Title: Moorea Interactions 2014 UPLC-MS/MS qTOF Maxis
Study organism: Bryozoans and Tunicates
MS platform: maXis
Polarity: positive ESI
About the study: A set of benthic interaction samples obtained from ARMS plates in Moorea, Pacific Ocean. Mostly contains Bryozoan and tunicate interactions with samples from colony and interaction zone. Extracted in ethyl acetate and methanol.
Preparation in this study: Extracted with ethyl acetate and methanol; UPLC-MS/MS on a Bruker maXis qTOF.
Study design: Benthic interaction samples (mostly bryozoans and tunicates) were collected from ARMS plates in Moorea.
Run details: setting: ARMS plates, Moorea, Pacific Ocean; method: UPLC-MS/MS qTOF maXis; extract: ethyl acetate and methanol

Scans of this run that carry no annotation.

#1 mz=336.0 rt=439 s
{96.8, 13%}|{105.0, 14%}|{130.0, 15%}|{188.2, 14%}|{223.9, 100%}|{224.9, 14%}|{276.7, 13%}|{286.7, 15%}|{308.9, 17%}|{336.0, 45%}

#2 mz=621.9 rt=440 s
{134.9, 19%}|{150.0, 22%}|{242.0, 21%}|{259.0, 100%}|{260.0, 37%}|{266.0, 19%}|{346.9, 21%}|{374.0, 26%}|{449.4, 19%}|{598.6, 19%}

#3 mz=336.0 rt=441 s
{45.6, 7%}|{91.2, 9%}|{126.8, 8%}|{151.0, 8%}|{194.9, 11%}|{223.9, 100%}|{224.9, 17%}|{261.8, 7%}|{307.0, 7%}|{336.0, 13%}

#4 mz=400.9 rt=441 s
{62.7, 17%}|{129.4, 14%}|{157.0, 14%}|{183.9, 16%}|{239.9, 17%}|{266.0, 16%}|{296.1, 17%}|{342.9, 26%}|{357.7, 16%}|{399.0, 100%}

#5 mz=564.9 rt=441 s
{133.0, 27%}|{264.9, 20%}|{271.0, 19%}|{311.0, 22%}|{429.9, 20%}|{436.9, 22%}|{479.9, 21%}|{518.7, 21%}|{562.9, 27%}|{564.9, 100%}

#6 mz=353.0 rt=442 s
{109.0, 100%}|{118.8, 75%}|{127.9, 79%}|{170.9, 72%}|{183.9, 87%}|{216.9, 75%}|{264.1, 78%}|{285.3, 74%}|{320.6, 82%}|{334.9, 66%}

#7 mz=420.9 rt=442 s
{136.0, 55%}|{170.9, 96%}|{183.9, 100%}|{247.9, 71%}|{265.7, 56%}|{287.9, 58%}|{318.9, 95%}|{364.0, 54%}|{407.9, 56%}|{420.9, 75%}

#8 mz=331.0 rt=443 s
{95.0, 100%}|{109.0, 89%}|{110.0, 50%}|{211.3, 51%}|{222.8, 54%}|{224.9, 54%}|{228.2, 50%}|{230.9, 59%}|{235.9, 56%}|{328.9, 72%}

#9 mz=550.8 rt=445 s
{183.9, 20%}|{390.6, 19%}|{403.5, 16%}|{464.9, 21%}|{532.8, 17%}|{533.8, 20%}|{548.0, 20%}|{548.8, 25%}|{549.0, 20%}|{550.8, 100%}

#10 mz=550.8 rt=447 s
{69.6, 18%}|{270.0, 20%}|{309.9, 17%}|{332.8, 20%}|{342.9, 16%}|{359.6, 19%}|{490.3, 17%}|{532.8, 24%}|{548.0, 16%}|{550.8, 100%}

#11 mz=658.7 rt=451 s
{216.9, 49%}|{322.9, 89%}|{353.0, 55%}|{406.9, 59%}|{414.8, 63%}|{421.6, 46%}|{470.9, 46%}|{519.0, 47%}|{576.6, 49%}|{658.7, 100%}

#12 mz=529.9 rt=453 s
{119.0, 34%}|{196.9, 32%}|{208.9, 32%}|{228.0, 100%}|{228.7, 29%}|{246.9, 41%}|{299.0, 31%}|{425.0, 31%}|{490.8, 30%}|{529.9, 71%}

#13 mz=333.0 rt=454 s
{68.1, 16%}|{132.8, 15%}|{136.0, 14%}|{150.0, 30%}|{190.0, 15%}|{198.9, 15%}|{221.4, 16%}|{223.9, 100%}|{244.9, 15%}|{290.7, 16%}

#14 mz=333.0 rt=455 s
{95.0, 8%}|{110.0, 9%}|{149.7, 10%}|{160.0, 9%}|{189.9, 11%}|{193.9, 10%}|{194.9, 20%}|{221.4, 9%}|{223.9, 100%}|{242.9, 10%}

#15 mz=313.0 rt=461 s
{95.7, 49%}|{99.0, 100%}|{126.9, 64%}|{128.9, 35%}|{138.4, 39%}|{160.9, 35%}|{176.0, 42%}|{185.0, 40%}|{200.9, 43%}|{267.0, 38%}

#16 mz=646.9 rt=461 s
{92.5, 9%}|{265.5, 10%}|{334.9, 100%}|{335.9, 34%}|{336.9, 10%}|{337.8, 13%}|{384.0, 9%}|{390.9, 11%}|{600.9, 9%}|{646.8, 11%}

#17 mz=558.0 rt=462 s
{102.0, 10%}|{158.8, 11%}|{256.0, 100%}|{267.9, 12%}|{288.7, 12%}|{342.9, 10%}|{421.0, 10%}|{435.5, 12%}|{464.0, 13%}|{558.0, 58%}

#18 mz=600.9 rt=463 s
{163.0, 53%}|{167.0, 55%}|{342.9, 73%}|{403.4, 50%}|{442.9, 53%}|{487.4, 49%}|{544.9, 48%}|{583.9, 61%}|{598.8, 60%}|{600.9, 100%}

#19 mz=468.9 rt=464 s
{112.0, 30%}|{124.9, 27%}|{170.9, 28%}|{170.9, 30%}|{203.0, 27%}|{312.9, 29%}|{342.9, 36%}|{342.9, 31%}|{414.9, 28%}|{468.9, 100%}

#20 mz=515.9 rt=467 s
{183.9, 32%}|{192.9, 32%}|{221.9, 30%}|{230.9, 45%}|{246.9, 31%}|{247.9, 67%}|{265.9, 39%}|{455.9, 34%}|{478.0, 31%}|{515.9, 100%}

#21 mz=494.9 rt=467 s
{166.9, 45%}|{173.9, 37%}|{184.9, 72%}|{314.0, 36%}|{319.3, 35%}|{380.8, 36%}|{434.9, 51%}|{459.9, 42%}|{492.9, 70%}|{494.9, 100%}

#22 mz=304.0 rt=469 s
{48.0, 24%}|{105.0, 29%}|{106.0, 25%}|{107.0, 39%}|{120.0, 26%}|{121.0, 100%}|{135.0, 27%}|{135.0, 24%}|{161.0, 24%}|{240.9, 27%}

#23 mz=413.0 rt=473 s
{99.0, 8%}|{113.4, 8%}|{124.9, 10%}|{135.0, 10%}|{147.9, 9%}|{149.9, 8%}|{160.8, 9%}|{183.9, 22%}|{254.9, 9%}|{413.0, 100%}

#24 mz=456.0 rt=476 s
{102.0, 4%}|{200.0, 100%}|{201.0, 12%}|{218.0, 12%}|{267.4, 4%}|{272.8, 5%}|{283.0, 91%}|{284.0, 15%}|{297.9, 4%}|{456.0, 30%}

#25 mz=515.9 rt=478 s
{134.0, 24%}|{154.9, 22%}|{265.9, 37%}|{321.4, 23%}|{390.7, 25%}|{403.9, 41%}|{455.9, 27%}|{510.9, 24%}|{515.9, 100%}|{516.0, 26%}

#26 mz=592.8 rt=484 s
{233.9, 12%}|{276.9, 11%}|{330.9, 15%}|{477.8, 11%}|{588.7, 13%}|{589.7, 13%}|{589.9, 32%}|{590.9, 26%}|{592.8, 100%}|{592.9, 11%}

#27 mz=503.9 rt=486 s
{235.9, 32%}|{246.9, 17%}|{253.9, 22%}|{331.9, 18%}|{389.9, 15%}|{391.9, 26%}|{441.9, 17%}|{443.9, 39%}|{501.9, 19%}|{503.9, 100%}

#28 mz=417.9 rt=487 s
{46.2, 25%}|{124.7, 22%}|{126.0, 23%}|{147.0, 100%}|{148.9, 27%}|{151.0, 25%}|{183.9, 39%}|{347.3, 25%}|{352.6, 22%}|{417.9, 69%}

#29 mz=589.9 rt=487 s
{233.9, 27%}|{279.9, 48%}|{281.9, 26%}|{478.8, 36%}|{516.2, 20%}|{529.9, 40%}|{530.9, 23%}|{587.8, 26%}|{589.7, 32%}|{589.9, 100%}

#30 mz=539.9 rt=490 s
{310.9, 20%}|{324.5, 20%}|{348.9, 25%}|{387.4, 21%}|{401.9, 33%}|{428.2, 21%}|{507.1, 19%}|{536.9, 99%}|{537.9, 35%}|{539.9, 100%}

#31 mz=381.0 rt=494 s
{78.9, 52%}|{95.7, 52%}|{98.7, 57%}|{124.9, 100%}|{137.8, 81%}|{183.7, 56%}|{183.9, 71%}|{211.0, 71%}|{320.9, 50%}|{340.9, 81%}

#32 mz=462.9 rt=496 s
{190.0, 41%}|{190.9, 34%}|{214.4, 26%}|{249.9, 58%}|{265.0, 25%}|{342.9, 26%}|{350.9, 93%}|{459.9, 25%}|{460.9, 30%}|{462.9, 100%}

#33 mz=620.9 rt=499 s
{109.0, 15%}|{230.7, 16%}|{255.9, 16%}|{278.9, 15%}|{335.0, 15%}|{528.9, 16%}|{616.9, 19%}|{618.8, 20%}|{618.9, 23%}|{620.9, 100%}

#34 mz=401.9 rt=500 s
{124.9, 65%}|{136.1, 32%}|{183.9, 51%}|{222.9, 31%}|{251.9, 33%}|{261.4, 34%}|{328.9, 39%}|{338.9, 31%}|{378.4, 33%}|{401.9, 100%}

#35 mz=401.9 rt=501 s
{160.9, 46%}|{183.9, 100%}|{228.6, 42%}|{262.9, 46%}|{313.0, 46%}|{342.9, 75%}|{343.9, 70%}|{353.0, 43%}|{360.9, 54%}|{401.9, 92%}

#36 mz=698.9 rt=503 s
{67.0, 22%}|{183.9, 100%}|{215.0, 21%}|{244.0, 26%}|{335.0, 20%}|{342.9, 21%}|{388.9, 21%}|{395.0, 27%}|{694.8, 27%}|{698.9, 39%}

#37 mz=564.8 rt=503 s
{389.0, 9%}|{405.9, 10%}|{448.9, 12%}|{506.0, 9%}|{532.8, 43%}|{533.8, 17%}|{564.7, 9%}|{564.8, 100%}|{564.9, 20%}|{564.9, 10%}

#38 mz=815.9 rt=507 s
{46.5, 10%}|{86.6, 10%}|{183.9, 100%}|{184.9, 15%}|{381.0, 15%}|{506.0, 10%}|{520.9, 10%}|{550.9, 9%}|{813.8, 13%}|{815.9, 22%}

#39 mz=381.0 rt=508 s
{113.9, 22%}|{124.9, 22%}|{183.9, 100%}|{204.9, 21%}|{225.0, 35%}|{320.9, 21%}|{322.9, 34%}|{340.9, 45%}|{358.9, 54%}|{360.9, 21%}

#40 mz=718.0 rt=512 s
{117.0, 8%}|{146.9, 9%}|{183.9, 100%}|{184.9, 12%}|{339.0, 20%}|{340.0, 13%}|{364.0, 8%}|{714.8, 15%}|{715.8, 11%}|{717.8, 13%}

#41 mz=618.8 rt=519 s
{109.0, 32%}|{264.0, 51%}|{278.9, 27%}|{364.9, 30%}|{474.1, 76%}|{475.1, 62%}|{492.1, 100%}|{493.1, 54%}|{618.8, 42%}|{619.0, 28%}

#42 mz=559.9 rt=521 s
{178.9, 26%}|{196.9, 46%}|{278.9, 26%}|{283.0, 37%}|{300.0, 49%}|{502.9, 26%}|{556.1, 68%}|{557.1, 38%}|{557.9, 54%}|{559.9, 100%}

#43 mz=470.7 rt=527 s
{116.0, 50%}|{128.0, 38%}|{152.9, 57%}|{172.0, 100%}|{212.1, 49%}|{213.1, 34%}|{230.0, 97%}|{231.0, 30%}|{283.0, 40%}|{471.0, 30%}

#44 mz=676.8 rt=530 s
{268.4, 17%}|{311.0, 40%}|{368.0, 16%}|{396.9, 16%}|{504.8, 20%}|{618.9, 16%}|{643.0, 15%}|{674.8, 19%}|{674.9, 16%}|{676.8, 100%}

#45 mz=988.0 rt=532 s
{208.6, 5%}|{474.0, 12%}|{475.0, 6%}|{475.9, 6%}|{476.9, 100%}|{477.9, 46%}|{478.9, 18%}|{512.1, 10%}|{534.0, 28%}|{535.0, 11%}

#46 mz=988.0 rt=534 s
{380.4, 5%}|{473.9, 36%}|{474.9, 12%}|{476.9, 100%}|{477.0, 6%}|{477.9, 27%}|{478.9, 9%}|{479.0, 6%}|{534.0, 18%}|{835.8, 5%}

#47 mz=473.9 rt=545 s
{152.9, 8%}|{170.9, 10%}|{249.9, 7%}|{359.9, 5%}|{361.9, 30%}|{362.9, 13%}|{364.9, 6%}|{412.9, 5%}|{471.9, 4%}|{473.9, 100%}

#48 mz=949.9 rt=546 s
{412.9, 11%}|{485.9, 15%}|{554.9, 13%}|{555.9, 12%}|{557.9, 14%}|{558.9, 24%}|{559.0, 13%}|{559.9, 100%}|{560.9, 37%}|{562.8, 40%}

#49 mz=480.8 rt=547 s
{170.9, 26%}|{176.0, 18%}|{188.9, 30%}|{300.9, 64%}|{365.9, 14%}|{405.5, 17%}|{412.9, 100%}|{413.9, 22%}|{477.9, 14%}|{479.0, 35%}

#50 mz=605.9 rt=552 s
{189.0, 24%}|{257.9, 59%}|{275.9, 96%}|{303.9, 36%}|{321.9, 90%}|{322.9, 29%}|{381.9, 26%}|{433.9, 79%}|{434.9, 30%}|{605.9, 100%}

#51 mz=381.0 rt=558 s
{56.9, 74%}|{88.1, 46%}|{107.0, 46%}|{136.9, 53%}|{183.9, 100%}|{193.9, 52%}|{210.8, 51%}|{250.9, 42%}|{280.1, 45%}|{334.9, 43%}

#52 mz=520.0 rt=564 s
{190.9, 16%}|{231.9, 23%}|{249.9, 100%}|{277.9, 37%}|{289.7, 16%}|{295.9, 27%}|{407.9, 19%}|{516.9, 19%}|{517.9, 21%}|{520.0, 35%}

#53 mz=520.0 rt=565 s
{181.0, 14%}|{191.9, 14%}|{231.9, 11%}|{249.9, 100%}|{250.9, 11%}|{277.9, 26%}|{278.9, 14%}|{295.9, 15%}|{407.9, 22%}|{520.0, 44%}

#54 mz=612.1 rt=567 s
{61.2, 9%}|{210.9, 9%}|{250.9, 17%}|{283.0, 16%}|{311.0, 100%}|{312.0, 34%}|{344.9, 12%}|{608.8, 12%}|{608.9, 12%}|{612.1, 24%}

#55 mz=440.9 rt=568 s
{73.3, 48%}|{188.9, 45%}|{279.0, 40%}|{314.9, 99%}|{370.8, 51%}|{371.9, 46%}|{378.7, 49%}|{395.9, 42%}|{440.8, 55%}|{440.9, 100%}

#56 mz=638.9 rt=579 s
{183.0, 59%}|{194.9, 47%}|{226.8, 47%}|{234.9, 40%}|{274.9, 40%}|{311.0, 57%}|{522.9, 47%}|{578.9, 38%}|{634.9, 100%}|{635.9, 66%}

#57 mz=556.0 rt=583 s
{139.0, 14%}|{226.8, 13%}|{270.0, 14%}|{283.0, 25%}|{311.0, 100%}|{312.0, 18%}|{553.0, 12%}|{554.1, 12%}|{556.0, 23%}|{556.4, 11%}

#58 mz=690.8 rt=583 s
{319.9, 60%}|{375.9, 31%}|{626.8, 35%}|{630.9, 30%}|{686.8, 50%}|{686.9, 28%}|{687.8, 41%}|{687.9, 32%}|{688.9, 100%}|{690.8, 50%}

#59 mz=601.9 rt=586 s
{224.9, 28%}|{487.9, 40%}|{488.9, 25%}|{489.9, 28%}|{492.9, 30%}|{556.9, 29%}|{599.0, 30%}|{599.9, 53%}|{600.1, 32%}|{601.9, 100%}

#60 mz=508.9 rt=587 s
{212.1, 8%}|{256.0, 8%}|{260.9, 10%}|{263.0, 8%}|{381.8, 9%}|{396.9, 21%}|{443.9, 9%}|{468.9, 11%}|{506.9, 17%}|{508.9, 100%}
